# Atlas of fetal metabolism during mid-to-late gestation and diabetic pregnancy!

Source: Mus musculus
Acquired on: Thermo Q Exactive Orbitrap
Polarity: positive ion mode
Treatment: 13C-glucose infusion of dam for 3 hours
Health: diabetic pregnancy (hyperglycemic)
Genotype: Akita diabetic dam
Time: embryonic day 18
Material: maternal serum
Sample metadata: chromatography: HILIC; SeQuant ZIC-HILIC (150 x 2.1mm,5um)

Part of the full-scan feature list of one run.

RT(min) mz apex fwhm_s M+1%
1.75 280.3902 8.9e5 17 -
1.75 282.2521 8.3e5 28 -
1.75 510.3535 4.2e5 20 -
1.75 171.1009 4.1e5 28 -
1.75 518.3209 4.1e5 40 -
1.75 400.3404 4.0e5 14 -
1.80 496.3378 3.7e7 25 29
1.80 163.1323 8.5e6 20 8
1.80 520.3378 7.6e6 22 29
1.80 258.2781 6.7e6 20 17
1.80 180.1588 2.9e6 17 7
1.80 200.2002 1.6e6 22 12
1.80 242.1739 1.3e6 22 -
1.80 280.1412 1.0e6 33 -
1.80 282.3434 9.7e5 25 -
1.80 276.2313 9.6e5 22 -
1.80 282.2148 8.3e5 39 -
1.80 330.2623 8.1e5 22 -
1.80 307.2365 5.9e5 20 -
1.80 308.2207 4.9e5 22 -
1.80 172.1689 4.5e5 14 -
1.84 230.2470 1.3e7 20 16
1.84 522.3547 2.0e6 25 41
1.84 171.1486 1.7e6 23 -
1.84 360.1999 1.6e6 14 20
1.84 186.1483 1.6e6 17 -
1.84 212.1638 1.1e6 20 -
1.84 324.2002 7.2e5 11 -
1.84 155.1060 6.5e5 28 -
1.84 109.1011 6.0e5 36 -
1.84 469.1734 5.7e5 14 -
1.84 262.1639 5.4e5 17 -
1.84 123.0802 5.2e5 20 -
1.84 181.1216 5.0e5 20 -
1.84 271.1771 4.9e5 20 -
1.84 215.1270 4.8e5 17 -
1.84 264.2081 4.5e5 14 -
1.84 141.0905 4.2e5 28 -
1.84 278.1588 4.1e5 14 -
1.84 210.1480 4.1e5 17 -
1.84 200.1637 4.0e5 23 -
1.89 241.1901 9.4e6 14 12
1.89 172.1326 6.9e6 22 8
1.89 363.2151 1.0e6 14 -
1.89 344.2263 6.2e5 14 -
1.89 244.1903 6.1e5 14 -
1.89 221.1640 5.4e5 14 -
1.89 494.3221 5.3e5 20 -
1.89 345.2045 5.3e5 14 -
1.89 450.1742 4.8e5 25 -
1.89 388.2526 4.2e5 14 -
1.89 417.1527 4.1e5 22 -
1.94 135.1012 7.9e6 11 7
1.94 229.1902 3.3e6 14 -
1.94 221.1690 2.6e6 28 28
1.94 190.1433 2.4e6 14 -
1.94 434.1791 1.1e6 14 -
1.94 170.1534 1.1e6 17 -
1.94 533.3234 9.9e5 11 -
1.94 158.1170 7.2e5 35 -
1.94 188.1640 5.8e5 14 -
1.94 347.2199 4.5e5 35 -
1.98 192.1587 6.9e8 14 10
1.98 302.1948 1.1e7 11 16
1.98 174.1483 7.5e6 20 8
1.98 256.1743 1.6e6 9 -
1.98 215.1745 1.3e6 11 -
1.98 239.1478 6.8e5 9 -
1.98 193.2340 6.3e5 11 -
1.98 218.1552 6.1e5 17 -
1.98 449.1423 5.8e5 11 -
1.98 250.1641 4.3e5 14 -
1.98 292.2107 4.0e5 17 -
2.03 201.1590 8.9e7 14 11
2.03 256.1298 8.4e6 11 11
2.03 184.1327 6.3e6 17 11
2.03 195.1220 4.9e6 11 -
2.03 192.1315 3.0e6 17 -
2.03 160.1326 2.5e6 20 -
2.03 192.2272 2.4e6 14 -
2.03 192.1660 1.8e6 20 -
2.03 426.3196 1.8e6 8 -
2.03 156.1378 1.7e6 17 7
2.03 212.1484 1.7e6 11 -
2.03 184.0598 1.4e6 17 -
2.03 223.1408 1.1e6 15 -
2.03 247.1656 1.0e6 11 -
2.03 277.0827 9.2e5 8 -
2.03 310.2210 8.7e5 23 -
2.03 149.0229 7.5e5 33 -
2.03 195.0643 7.3e5 27 -
2.03 142.1222 7.2e5 51 -
2.03 202.1432 6.2e5 38 -
2.03 138.1272 5.3e5 17 -
2.03 204.1223 5.3e5 23 -
2.03 285.1320 4.3e5 15 -
2.03 202.1560 4.3e5 11 -
2.08 192.0862 2.0e6 15 -
2.08 200.1446 1.8e6 30 -
2.08 114.0912 1.2e6 17 -
2.08 282.3232 5.0e5 12 -
2.13 194.0804 1.4e6 46 -
2.13 304.2596 7.5e5 23 26
2.13 327.3356 6.0e5 66 -
2.13 302.2442 4.3e5 29 -
2.17 171.1122 1.5e6 83 -
2.17 462.2961 4.6e5 18 28
2.17 146.1170 4.5e5 30 -
2.23 198.0519 7.3e6 27 4
2.23 181.0255 4.5e6 27 5
2.23 151.0960 1.8e6 30 -
2.23 168.1225 1.3e6 30 -
2.23 251.1016 9.4e5 49 20
2.23 158.0807 5.3e5 58 -
2.27 170.1170 6.9e5 61 -
2.27 173.1280 5.1e5 31 -
2.27 385.3408 4.0e5 55 -
2.32 208.1536 2.4e6 43 10
2.32 188.1276 8.5e5 56 10
2.32 180.0649 8.2e5 50 -
2.32 192.0684 5.9e5 49 -
2.37 118.0861 1.2e6 74 -
2.37 190.0493 4.3e5 47 -
2.43 247.1067 9.5e5 50 -
2.43 192.1899 6.4e5 13 -
2.53 160.0963 5.1e5 53 9
2.59 123.0551 1.8e7 31 6
2.59 202.1794 5.4e6 41 12
2.68 153.0653 9.8e6 34 8
2.79 146.0266 2.4e6 50 6
2.79 190.0857 5.5e5 47 12
2.84 148.0422 1.1e6 50 -
2.84 233.0912 9.4e5 50 15
3.16 206.0805 3.0e6 38 12
3.16 223.1069 4.2e5 38 12
3.42 134.0267 2.1e6 39 5
3.47 134.0597 1.7e6 29 8
3.47 220.1171 6.5e5 55 9
3.47 239.1380 4.3e5 135 -
3.53 173.0916 5.0e5 51 7
3.69 210.1329 4.6e5 45 9
3.75 258.1689 5.1e5 26 15
3.80 114.0661 2.1e7 38 5
3.80 166.0856 1.2e7 13 -
3.85 132.0652 1.2e6 48 8
3.85 166.0722 8.2e5 22 7
3.85 227.1241 4.4e5 28 8
3.91 158.1170 7.8e6 44 9
3.96 141.0654 7.8e6 44 7
3.96 214.1372 4.5e5 38 -
4.02 166.0856 2.5e7 28 10
4.02 120.0806 3.0e6 35 8
4.02 208.1172 1.1e6 38 17
4.02 114.0552 4.3e5 44 7
4.07 294.1534 4.5e5 41 20
4.16 137.0804 3.0e6 22 5
4.16 88.0759 2.5e6 9 7
4.16 154.1068 1.0e6 22 5
4.16 162.0755 5.2e5 41 9
4.27 144.1014 2.0e7 13 -
4.27 132.0654 8.2e5 16 -
4.32 132.1413 4.3e5 22 -
4.38 171.1122 1.3e6 237 -
4.38 112.0505 7.9e5 28 4
4.38 228.0969 7.1e5 38 12
4.38 132.0606 4.9e5 13 -
4.38 343.1881 4.1e5 44 13
4.43 145.1047 1.6e6 41 5
4.43 132.0849 7.5e5 10 7
4.43 117.1385 6.9e5 13 -
4.43 132.0956 4.3e5 13 -
4.48 209.0912 1.4e6 31 10
4.53 76.0761 1.0e6 28 3
4.53 132.1176 6.6e5 22 8
4.58 204.1223 3.7e7 40 11
4.58 121.0718 1.0e7 37 9
4.63 86.0967 2.1e6 44 6
4.63 198.0866 1.1e6 37 10
4.69 132.0856 7.9e5 25 7
4.69 132.1186 6.8e5 37 8
4.69 132.0617 6.4e5 34 7
4.69 132.0964 4.8e5 41 -
4.69 132.0974 4.3e5 37 -
4.74 132.1015 6.0e7 44 7
4.74 118.0727 1.6e6 28 6
4.79 118.1006 1.7e6 31 4
4.79 118.1199 1.5e6 31 5
4.79 112.0506 5.7e5 25 -
4.79 234.0761 5.1e5 179 9
4.79 132.0835 5.1e5 28 11
4.79 118.0506 4.8e5 16 13
4.79 202.1179 4.5e5 40 9
4.84 118.0861 1.4e8 37 0
4.84 119.0894 7.8e6 37 2
4.84 189.0863 2.3e6 41 20
4.84 248.1482 1.4e6 37 14
4.84 320.1802 7.1e5 28 24
4.89 150.0578 2.2e7 37 0
4.89 133.0314 1.7e6 22 7
4.89 118.0523 1.4e6 34 4
